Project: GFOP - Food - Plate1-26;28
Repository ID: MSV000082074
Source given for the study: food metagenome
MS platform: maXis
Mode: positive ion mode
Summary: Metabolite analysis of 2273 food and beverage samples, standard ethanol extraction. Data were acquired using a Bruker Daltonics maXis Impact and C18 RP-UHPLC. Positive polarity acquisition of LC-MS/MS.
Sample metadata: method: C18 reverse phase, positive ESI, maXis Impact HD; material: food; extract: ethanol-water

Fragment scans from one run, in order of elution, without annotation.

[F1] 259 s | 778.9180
136.076 [78]
169.135 [26]
181.099 [42]
197.128 [15]
240.100 [9]
258.110 [13]
264.137 [15]
275.102 [15]
276.113 [8]
277.155 [8]
292.129 [100]
293.133 [20]
421.168 [47]
422.174 [9]
568.332 [27]
568.837 [17]
569.336 [8]
617.295 [15]
730.376 [11]
769.433 [19]
770.440 [9]
778.918 [30]

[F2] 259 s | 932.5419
183.151 [6]
211.143 [7]
242.155 [7]
292.129 [5]
339.203 [21]
391.203 [8]
452.289 [23]
453.291 [5]
502.265 [11]
504.279 [6]
587.359 [8]
601.330 [11]
602.342 [6]
609.321 [7]
615.351 [23]
616.356 [13]
714.418 [24]
715.414 [14]
716.429 [6]
827.503 [12]
828.502 [9]
932.545 [100]

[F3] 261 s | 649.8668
101.073 [14]
132.104 [8]
136.077 [100]
137.080 [11]
211.145 [11]
231.171 [16]
235.146 [26]
263.141 [9]
264.135 [8]
273.126 [10]
314.673 [8]
323.678 [9]
332.679 [10]
339.205 [29]
435.744 [8]
444.244 [8]
453.755 [8]
483.260 [10]
502.266 [11]
531.281 [11]
567.303 [17]
568.305 [8]

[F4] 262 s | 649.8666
101.073 [20]
132.104 [7]
136.077 [100]
137.080 [7]
183.148 [13]
211.145 [12]
231.172 [24]
235.144 [23]
255.133 [7]
263.140 [13]
264.137 [7]
273.129 [8]
292.128 [7]
339.203 [35]
411.231 [10]
435.247 [13]
444.247 [10]
483.263 [14]
513.268 [8]
516.777 [9]
531.280 [19]
549.292 [7]

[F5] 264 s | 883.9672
136.077 [9]
147.079 [15]
173.129 [15]
201.124 [49]
202.128 [9]
217.133 [9]
235.146 [5]
244.130 [100]
245.133 [16]
300.193 [64]
301.196 [12]
357.215 [6]
435.263 [7]
463.260 [9]
530.783 [5]
652.342 [16]
652.847 [5]
703.347 [5]
733.877 [10]
734.369 [6]
816.439 [7]
883.968 [17]

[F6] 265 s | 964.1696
129.103 [56]
136.077 [49]
187.109 [100]
200.140 [31]
233.130 [81]
261.125 [95]
299.139 [39]
315.204 [36]
357.151 [35]
424.189 [53]
442.199 [62]
495.224 [51]
535.273 [34]
546.297 [31]
623.320 [50]
755.342 [30]
780.917 [54]
809.416 [53]
854.445 [42]
854.948 [34]
883.434 [42]
911.491 [30]

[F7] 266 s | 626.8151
101.071 [4]
120.083 [11]
136.075 [3]
191.120 [3]
413.971 [3]
425.200 [3]
443.203 [2]
477.998 [3]
478.992 [3]
540.008 [3]
541.005 [6]
542.009 [6]
560.019 [4]
565.230 [3]
622.029 [4]
623.031 [39]
624.034 [100]
625.037 [13]

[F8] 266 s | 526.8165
70.067 [56]
127.087 [34]
155.082 [74]
183.150 [93]
184.154 [18]
211.144 [27]
240.159 [22]
254.156 [27]
313.693 [27]
317.196 [18]
331.196 [26]
342.204 [85]
342.239 [20]
342.705 [35]
356.203 [29]
390.730 [73]
391.234 [43]
404.727 [100]
405.229 [50]
410.251 [55]
411.257 [18]
467.274 [41]

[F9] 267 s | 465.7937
84.047 [9]
86.098 [15]
110.072 [60]
120.080 [17]
130.051 [85]
147.077 [67]
178.135 [27]
183.150 [60]
191.119 [22]
211.145 [64]
212.148 [11]
223.156 [83]
224.158 [11]
251.151 [100]
252.154 [14]
260.159 [10]
308.198 [18]
324.228 [15]
421.281 [14]
433.291 [12]
461.287 [69]
462.292 [23]

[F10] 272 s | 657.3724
86.097 [46]
183.148 [47]
211.143 [34]
231.170 [100]
395.206 [90]
395.705 [40]
404.723 [40]
405.222 [33]
410.211 [62]
410.710 [39]
419.213 [49]
443.731 [40]
458.736 [55]
459.238 [35]
467.740 [35]
500.271 [68]
500.774 [46]
515.275 [53]
515.780 [40]
524.285 [41]
615.351 [48]
630.354 [36]

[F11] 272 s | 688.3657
70.068 [10]
116.072 [25]
155.082 [12]
169.134 [100]
170.135 [11]
197.128 [29]
227.101 [8]
255.089 [8]
310.212 [9]
338.132 [63]
339.135 [11]
391.191 [9]
409.207 [54]
410.210 [13]
437.202 [62]
438.208 [16]
550.275 [9]
568.327 [13]
568.829 [11]
573.310 [15]
622.019 [15]
683.392 [9]

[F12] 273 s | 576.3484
70.067 [12]
86.098 [27]
127.086 [10]
155.082 [24]
183.150 [31]
211.144 [17]
231.170 [39]
313.692 [11]
331.192 [13]
342.202 [37]
342.704 [14]
356.200 [17]
390.728 [53]
391.230 [23]
404.726 [100]
405.228 [49]
405.728 [14]
410.249 [23]
447.270 [25]
447.771 [12]
461.267 [17]
467.271 [14]

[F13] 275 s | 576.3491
70.067 [23]
86.098 [42]
127.087 [13]
155.082 [29]
183.150 [38]
211.145 [20]
231.171 [39]
313.693 [14]
331.194 [15]
342.203 [46]
342.704 [19]
356.201 [17]
390.730 [59]
391.231 [29]
404.727 [100]
405.229 [49]
405.729 [11]
410.251 [25]
447.272 [22]
447.772 [13]
461.270 [18]
467.273 [18]

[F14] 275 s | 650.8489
70.067 [7]
155.081 [8]
173.128 [21]
183.151 [10]
201.124 [37]
213.086 [9]
217.134 [10]
230.114 [100]
231.116 [13]
245.126 [7]
252.132 [9]
270.125 [10]
297.117 [8]
298.120 [13]
300.191 [27]
301.193 [7]
337.224 [34]
365.218 [21]
399.201 [7]
426.176 [22]
594.326 [14]
609.337 [11]

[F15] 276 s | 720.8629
70.068 [10]
86.098 [17]
129.103 [32]
136.077 [21]
187.108 [42]
200.141 [12]
231.115 [8]
233.129 [100]
234.133 [23]
261.124 [79]
262.127 [11]
315.204 [12]
372.194 [9]
405.214 [13]
405.715 [8]
424.186 [39]
425.192 [16]
495.224 [28]
535.271 [9]
535.778 [8]
623.321 [20]
624.325 [9]

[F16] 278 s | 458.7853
70.068 [18]
86.102 [6]
110.072 [48]
111.076 [7]
183.112 [8]
200.139 [12]
223.156 [15]
229.156 [78]
233.141 [16]
234.124 [5]
251.152 [19]
261.133 [7]
279.147 [6]
330.159 [6]
331.142 [5]
337.199 [11]
347.184 [31]
348.183 [6]
365.192 [100]
366.197 [18]
374.218 [6]
450.286 [7]

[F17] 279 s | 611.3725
70.068 [20]
86.098 [31]
183.151 [42]
197.129 [18]
211.143 [27]
231.171 [46]
269.163 [33]
303.690 [15]
317.691 [20]
376.214 [13]
377.225 [56]
377.728 [16]
391.222 [100]
391.724 [65]
430.748 [19]
439.750 [57]
440.249 [50]
440.753 [20]
482.296 [18]
496.294 [30]
496.784 [15]
537.318 [27]

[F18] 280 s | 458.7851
70.068 [24]
86.098 [8]
110.073 [91]
138.066 [7]
183.148 [13]
200.140 [14]
223.157 [19]
229.155 [84]
230.161 [12]
233.142 [22]
251.150 [39]
261.133 [13]
279.145 [10]
321.205 [9]
330.161 [10]
337.198 [8]
347.181 [47]
348.183 [12]
365.194 [100]
366.198 [19]
374.223 [9]
392.225 [12]

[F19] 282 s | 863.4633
147.078 [11]
173.131 [3]
201.124 [8]
212.103 [3]
217.135 [2]
227.103 [3]
244.130 [100]
245.133 [16]
281.126 [2]
299.135 [4]
300.193 [12]
301.196 [3]
326.208 [4]
337.227 [6]
365.218 [7]
412.222 [3]
463.255 [4]
609.340 [5]
655.342 [5]
656.344 [2]
707.377 [3]
776.430 [5]

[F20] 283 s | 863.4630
70.068 [4]
147.077 [13]
173.128 [3]
201.125 [10]
227.104 [3]
229.155 [4]
244.130 [100]
245.133 [13]
299.137 [5]
300.190 [11]
326.208 [8]
337.223 [7]
365.221 [8]
366.222 [4]
412.220 [5]
463.254 [5]
581.345 [3]
609.341 [6]
655.343 [5]
656.345 [3]
758.422 [3]
776.426 [5]

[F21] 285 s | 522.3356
86.099 [12]
110.073 [13]
130.051 [50]
136.078 [9]
147.076 [69]
166.062 [33]
183.151 [30]
211.146 [30]
223.157 [16]
234.123 [19]
251.151 [100]
252.153 [12]
260.159 [19]
261.135 [7]
308.197 [11]
364.236 [73]
365.241 [14]
376.201 [26]
394.689 [9]
417.688 [9]
421.281 [16]
461.282 [10]

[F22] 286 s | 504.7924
70.067 [4]
86.098 [14]
101.072 [9]
132.103 [6]
136.077 [100]
137.080 [5]
183.150 [55]
184.154 [7]
211.145 [22]
212.145 [4]
228.172 [8]
242.150 [7]
246.123 [4]
247.109 [8]
249.161 [26]
250.165 [4]
264.134 [10]
277.158 [9]
292.130 [7]
339.203 [46]
340.208 [13]
502.269 [14]

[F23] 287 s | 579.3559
70.068 [9]
86.098 [12]
110.073 [24]
130.051 [50]
147.077 [81]
183.150 [22]
211.145 [26]
223.156 [10]
251.151 [16]
260.162 [32]
347.183 [26]
365.194 [100]
366.198 [24]
392.229 [8]
393.237 [17]
393.743 [9]
450.282 [7]
470.298 [9]
478.279 [60]
479.281 [18]
489.284 [7]
575.328 [13]

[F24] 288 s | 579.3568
70.068 [8]
86.098 [10]
110.072 [26]
130.051 [52]
147.077 [79]
183.151 [30]
200.139 [8]
211.145 [26]
223.157 [13]
251.152 [18]
260.160 [29]
347.183 [28]
365.194 [100]
366.199 [23]
392.226 [9]
393.237 [17]
393.737 [7]
450.285 [11]
478.278 [67]
479.280 [17]
489.282 [12]
575.333 [16]

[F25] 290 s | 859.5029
169.135 [44]
197.129 [32]
211.145 [18]
230.114 [46]
231.172 [27]
240.099 [24]
258.109 [65]
310.215 [18]
338.137 [18]
437.206 [29]
441.308 [32]
454.232 [20]
567.315 [23]
615.872 [31]
616.372 [24]
730.953 [45]
731.454 [39]
731.956 [21]
850.498 [37]
850.998 [41]
851.500 [25]
859.503 [100]

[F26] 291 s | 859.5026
169.135 [68]
197.129 [54]
211.145 [29]
212.104 [28]
230.114 [74]
231.171 [39]
240.099 [40]
258.110 [88]
310.214 [27]
338.136 [29]
437.205 [40]
441.308 [38]
559.329 [26]
567.315 [27]
615.872 [37]
616.373 [27]
730.953 [54]
731.455 [51]
850.497 [44]
850.998 [43]
851.500 [25]
859.502 [100]

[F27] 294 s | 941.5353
136.077 [58]
169.135 [20]
181.098 [39]
197.130 [20]
211.145 [21]
231.171 [25]
258.109 [14]
275.104 [18]
292.130 [100]
293.134 [17]
421.172 [75]
422.177 [18]
441.308 [32]
615.874 [14]
617.294 [17]
730.377 [20]
730.953 [20]
731.454 [16]
825.952 [18]
826.452 [15]
882.493 [15]
941.535 [86]

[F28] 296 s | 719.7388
70.068 [26]
86.098 [67]
169.134 [23]
183.150 [29]
194.119 [24]
196.134 [26]
211.144 [35]
230.139 [42]
231.171 [100]
327.172 [55]
355.166 [47]
357.182 [82]
367.167 [44]
375.191 [27]
385.177 [57]
483.225 [32]
495.223 [22]
513.234 [39]
612.265 [40]
642.279 [59]
643.279 [22]
711.391 [31]

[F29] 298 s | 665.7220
70.068 [22]
86.098 [67]
101.072 [34]
136.077 [90]
169.134 [45]
181.098 [16]
183.150 [24]
197.129 [33]
211.145 [23]
230.114 [30]
231.171 [76]
241.084 [15]
249.161 [100]
250.164 [18]
258.110 [64]
277.156 [44]
292.129 [38]
405.214 [72]
406.217 [18]
421.171 [21]
510.804 [15]
534.258 [48]

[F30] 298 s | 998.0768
101.072 [11]
211.145 [10]
231.171 [10]
249.161 [21]
258.109 [29]
277.156 [14]
292.130 [10]
405.214 [46]
406.217 [12]
421.173 [11]
441.308 [23]
534.257 [47]
535.259 [13]
730.378 [13]
730.954 [13]
731.454 [13]
843.459 [16]
882.495 [13]
882.996 [13]
939.034 [10]
939.539 [12]
998.077 [100]

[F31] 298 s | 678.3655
70.067 [10]
86.098 [24]
101.074 [8]
120.082 [10]
136.077 [100]
181.099 [9]
199.109 [30]
227.103 [66]
228.105 [10]
249.160 [44]
265.155 [15]
277.155 [17]
292.129 [10]
326.172 [21]
491.253 [18]
550.315 [10]
563.618 [8]
593.354 [8]
601.316 [9]
621.351 [42]
622.354 [13]
678.369 [12]

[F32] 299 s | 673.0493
70.067 [11]
86.098 [26]
101.072 [19]
136.076 [100]
137.080 [8]
169.135 [19]
181.096 [9]
183.150 [12]
197.130 [10]
211.144 [9]
212.101 [7]
230.115 [12]
231.172 [18]
249.160 [69]
250.165 [11]
258.108 [16]
277.155 [18]
292.131 [16]
365.197 [8]
405.215 [19]
478.276 [6]
534.251 [6]

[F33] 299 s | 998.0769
101.072 [16]
136.077 [17]
211.145 [14]
231.171 [16]
249.161 [29]
258.109 [46]
277.155 [22]
292.130 [17]
405.215 [65]
406.216 [17]
421.172 [18]
441.308 [33]
534.257 [60]
535.259 [21]
730.377 [14]
730.953 [15]
731.453 [15]
843.458 [17]
882.494 [18]
882.998 [15]
939.539 [13]
998.077 [100]

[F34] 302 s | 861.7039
120.083 [7]
147.079 [7]
166.060 [6]
169.137 [8]
211.145 [6]
234.125 [9]
235.120 [6]
244.130 [46]
245.131 [12]
251.150 [9]
278.155 [7]
296.162 [6]
301.171 [5]
314.170 [6]
329.164 [6]
341.183 [100]
342.185 [18]
349.191 [5]
359.174 [7]
364.239 [8]
395.227 [7]
526.261 [6]

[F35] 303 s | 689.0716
86.099 [19]
120.082 [13]
136.077 [10]
156.140 [100]
157.142 [12]
183.151 [12]
211.144 [8]
231.173 [18]
251.157 [5]
319.204 [16]
339.204 [5]
341.181 [10]
342.191 [6]
347.197 [26]
364.241 [8]
391.673 [6]
410.243 [9]
475.257 [25]
604.297 [29]
605.302 [11]
622.034 [14]
683.400 [5]

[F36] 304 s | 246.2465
70.069 [5]
88.080 [10]
98.977 [4]
102.094 [8]
106.089 [18]
202.221 [5]
228.238 [30]
246.247 [100]

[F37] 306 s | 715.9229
110.075 [17]
159.095 [15]
183.153 [15]
188.075 [51]
205.101 [58]
211.148 [25]
216.103 [12]
242.154 [16]
251.155 [14]
292.134 [66]
347.189 [13]
365.200 [100]
366.203 [26]
393.245 [38]
393.746 [19]
402.185 [18]
420.195 [15]
450.290 [13]
478.285 [69]
479.288 [17]
688.424 [54]
689.426 [23]

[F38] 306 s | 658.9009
101.076 [12]
159.094 [15]
183.154 [31]
188.074 [57]
205.103 [48]
211.148 [40]
223.162 [13]
234.128 [21]
242.156 [16]
246.127 [12]
251.154 [100]
252.156 [13]
292.135 [52]
324.231 [21]
336.220 [21]
364.242 [99]
365.243 [13]
376.207 [13]
402.184 [16]
421.292 [18]
574.381 [58]
575.387 [17]

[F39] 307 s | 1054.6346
101.074 [18]
136.079 [43]
199.184 [46]
227.179 [74]
258.115 [24]
292.134 [71]
324.236 [24]
341.189 [22]
390.248 [20]
405.221 [22]
421.179 [49]
441.318 [48]
442.317 [19]
484.286 [19]
518.301 [35]
519.305 [19]
619.358 [28]
647.351 [93]
648.355 [23]
843.473 [23]
956.562 [32]
1054.636 [100]

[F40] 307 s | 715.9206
86.099 [13]
110.074 [19]
159.095 [14]
183.154 [11]
188.073 [50]
205.101 [48]
211.148 [23]
242.153 [18]
251.154 [13]
292.134 [55]
293.138 [13]
347.187 [15]
365.199 [100]
366.201 [18]
393.243 [34]
393.745 [14]
402.184 [16]
450.287 [14]
478.284 [75]
479.289 [17]
688.426 [43]
689.428 [20]

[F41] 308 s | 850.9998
86.099 [12]
169.137 [45]
183.153 [23]
197.132 [11]
211.148 [25]
231.175 [52]
324.233 [19]
338.140 [44]
341.187 [19]
409.215 [52]
410.216 [12]
437.211 [100]
438.213 [23]
441.315 [38]
442.318 [11]
550.296 [38]
551.298 [12]
607.320 [18]
630.848 [13]
679.375 [12]
679.878 [11]
736.421 [12]

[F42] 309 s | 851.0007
70.069 [9]
86.099 [20]
169.137 [62]
183.152 [27]
197.132 [16]
211.148 [34]
231.174 [57]
324.234 [17]
338.140 [62]
339.144 [11]
341.187 [9]
409.215 [61]
410.218 [16]
437.210 [100]
438.213 [24]
441.314 [36]
442.316 [12]
550.295 [36]
551.297 [13]
607.317 [17]
630.849 [14]
711.403 [13]

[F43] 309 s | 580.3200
70.068 [39]
86.100 [86]
118.089 [25]
167.084 [29]
169.137 [100]
183.154 [17]
195.081 [24]
197.131 [23]
231.173 [25]
241.087 [16]
338.141 [18]
344.191 [16]
424.221 [58]
424.886 [19]
457.738 [23]
478.237 [20]
500.298 [20]
505.248 [24]
514.779 [21]
515.785 [25]

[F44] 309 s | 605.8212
86.099 [37]
120.084 [49]
136.079 [66]
165.058 [58]
171.079 [59]
182.085 [86]
183.152 [64]
200.106 [19]
211.148 [40]
219.082 [67]
228.174 [19]
247.079 [25]
295.172 [28]
339.208 [100]
340.210 [26]
344.133 [17]
347.176 [15]
410.246 [78]
411.250 [16]
529.326 [15]
557.315 [32]
558.314 [14]

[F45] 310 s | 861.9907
70.068 [2]
86.099 [1]
169.137 [7]
183.154 [3]
211.147 [3]
231.174 [4]
244.133 [3]
324.235 [2]
338.139 [4]
341.187 [4]
409.217 [4]
437.210 [8]
438.214 [2]
441.313 [3]
550.294 [2]
741.955 [3]
742.454 [2]
754.887 [2]
812.460 [4]
812.957 [4]
813.458 [3]
861.991 [100]

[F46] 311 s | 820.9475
110.073 [7]
120.083 [12]
136.077 [6]
147.078 [7]
166.066 [6]
183.151 [6]
217.136 [6]
223.157 [9]
227.104 [5]
234.124 [7]
244.133 [55]
245.136 [9]
251.154 [60]
252.159 [7]
296.164 [11]
341.187 [100]
342.189 [20]
364.243 [52]
365.236 [9]
377.223 [7]
395.232 [7]
673.347 [5]

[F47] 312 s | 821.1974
110.074 [7]
120.084 [24]
147.078 [16]
166.064 [14]
183.153 [11]
195.115 [6]
211.145 [6]
217.135 [7]
223.156 [14]
234.128 [14]
244.133 [75]
245.133 [10]
251.154 [61]
278.153 [11]
296.166 [15]
341.186 [100]
342.191 [23]
364.239 [51]
365.244 [8]
377.221 [12]
395.237 [7]
526.276 [9]

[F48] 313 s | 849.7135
86.098 [11]
110.074 [13]
120.082 [31]
136.081 [9]
169.135 [13]
173.130 [14]
183.150 [10]
231.175 [16]
244.134 [39]
245.137 [12]
251.156 [13]
278.155 [8]
341.188 [100]
342.191 [18]
347.183 [10]
365.200 [34]
392.198 [10]
395.235 [9]
409.217 [9]
437.209 [8]
450.282 [8]
478.283 [17]

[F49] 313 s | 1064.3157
86.099 [5]
120.083 [13]
173.131 [14]
183.154 [5]
201.127 [9]
244.132 [34]
245.133 [8]
296.162 [6]
296.208 [6]
302.175 [8]
323.178 [6]
341.188 [100]
342.191 [17]
343.190 [5]
392.202 [10]
395.234 [7]
410.211 [6]
491.264 [7]
526.279 [11]
640.372 [12]
641.375 [5]
673.349 [8]

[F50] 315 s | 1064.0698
120.083 [10]
173.129 [14]
201.128 [9]
217.134 [8]
244.132 [31]
245.120 [9]
245.132 [11]
296.159 [8]
323.175 [13]
340.165 [10]
341.186 [100]
342.190 [30]
392.194 [12]
395.242 [8]
410.214 [8]
475.232 [7]
488.256 [11]
491.267 [7]
526.281 [10]
583.334 [14]
640.370 [20]
673.341 [7]

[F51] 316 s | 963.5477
86.099 [60]
120.084 [29]
136.078 [100]
169.137 [54]
183.151 [60]
197.131 [51]
211.148 [36]
231.174 [83]
258.111 [34]
292.132 [40]
299.214 [45]
441.313 [47]
730.962 [31]
731.466 [27]
797.426 [25]
798.417 [36]
798.933 [26]
871.966 [39]
872.465 [43]
928.510 [48]
929.008 [46]
929.500 [30]

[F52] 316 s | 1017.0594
199.112 [16]
201.126 [48]
227.106 [64]
249.131 [21]
296.204 [34]
300.198 [50]
326.175 [41]
342.188 [24]
453.253 [16]
455.270 [33]
463.261 [23]
472.300 [18]
475.229 [93]
476.233 [25]
537.309 [17]
555.339 [16]
583.330 [100]
584.336 [32]
620.343 [16]
638.355 [38]
908.498 [16]
988.537 [21]

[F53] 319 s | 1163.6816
219.115 [43]
231.173 [18]
292.131 [13]
324.234 [16]
332.201 [100]
333.203 [13]
405.216 [11]
421.177 [16]
441.313 [43]
445.285 [60]
446.292 [12]
580.354 [14]
608.352 [23]
625.380 [12]
736.413 [25]
737.411 [11]
865.451 [52]
866.451 [22]
1094.685 [13]
1151.701 [30]
1152.705 [22]
1163.677 [54]

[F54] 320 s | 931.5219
86.099 [35]
120.083 [29]
136.079 [57]
143.120 [53]
169.137 [41]
171.116 [32]
197.132 [39]
211.148 [32]
231.173 [100]
233.132 [64]
261.127 [49]
292.131 [34]
441.312 [40]
613.807 [35]
649.330 [81]
649.829 [47]
722.863 [46]
723.366 [40]
779.406 [44]
779.904 [30]
835.947 [34]
836.448 [32]

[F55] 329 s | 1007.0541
150.060 [22]
197.130 [19]
199.109 [25]
201.126 [44]
226.122 [26]
227.106 [67]
249.130 [22]
296.198 [23]
300.195 [62]
326.173 [48]
340.166 [53]
342.185 [24]
453.248 [26]
455.271 [37]
463.258 [23]
475.227 [100]
476.231 [34]
583.327 [99]
584.333 [36]
609.344 [32]
638.357 [49]
933.541 [26]

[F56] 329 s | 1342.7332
199.111 [9]
227.105 [27]
300.194 [15]
326.175 [28]
340.163 [10]
395.267 [9]
455.269 [15]
475.226 [100]
476.230 [27]
537.307 [11]
583.328 [54]
584.332 [20]
638.357 [20]
639.356 [9]
707.386 [9]
908.492 [9]
968.526 [10]
1032.613 [23]
1033.625 [15]
1057.542 [40]
1058.548 [20]
1071.598 [9]

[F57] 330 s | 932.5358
86.100 [28]
136.077 [100]
169.136 [55]
181.098 [19]
183.152 [19]
197.132 [27]
211.146 [19]
231.173 [71]
258.111 [39]
292.132 [36]
310.215 [25]
339.205 [22]
410.245 [19]
441.312 [36]
615.879 [21]
616.377 [21]
667.850 [42]
668.353 [27]
688.356 [25]
801.436 [37]
914.517 [43]
915.524 [25]

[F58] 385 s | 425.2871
131.002 [4]
215.090 [54]
425.288 [100]

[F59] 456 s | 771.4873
86.098 [1]
124.999 [1]
184.075 [100]
185.079 [5]
768.599 [2]
771.487 [37]

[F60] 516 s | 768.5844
86.098 [1]
125.000 [2]
146.982 [4]
168.080 [1]
184.075 [100]
185.077 [4]
305.251 [1]
379.284 [3]
407.315 [1]
561.528 [3]
562.538 [1]
583.509 [2]
627.536 [1]
707.498 [12]
708.506 [6]
766.569 [10]
768.589 [5]

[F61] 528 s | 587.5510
558.016 [3]
587.549 [100]

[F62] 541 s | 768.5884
86.098 [3]
125.001 [2]
146.983 [7]
168.079 [2]
184.074 [100]
185.078 [5]
186.080 [1]
379.285 [1]
407.317 [1]
478.329 [1]
561.526 [4]
583.508 [3]
599.503 [2]
627.571 [1]
631.565 [2]
707.499 [14]
708.505 [5]
709.505 [2]
766.572 [10]
768.584 [6]

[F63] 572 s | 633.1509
73.049 [4]
223.062 [4]
225.043 [7]
226.046 [6]
285.013 [5]
287.010 [7]
299.066 [8]
300.065 [6]
301.061 [10]
355.074 [8]
356.070 [12]
357.069 [14]
358.072 [6]
359.025 [4]
361.029 [5]
371.105 [5]
373.104 [4]
383.315 [4]
439.374 [3]
461.360 [3]
467.411 [3]
633.150 [100]
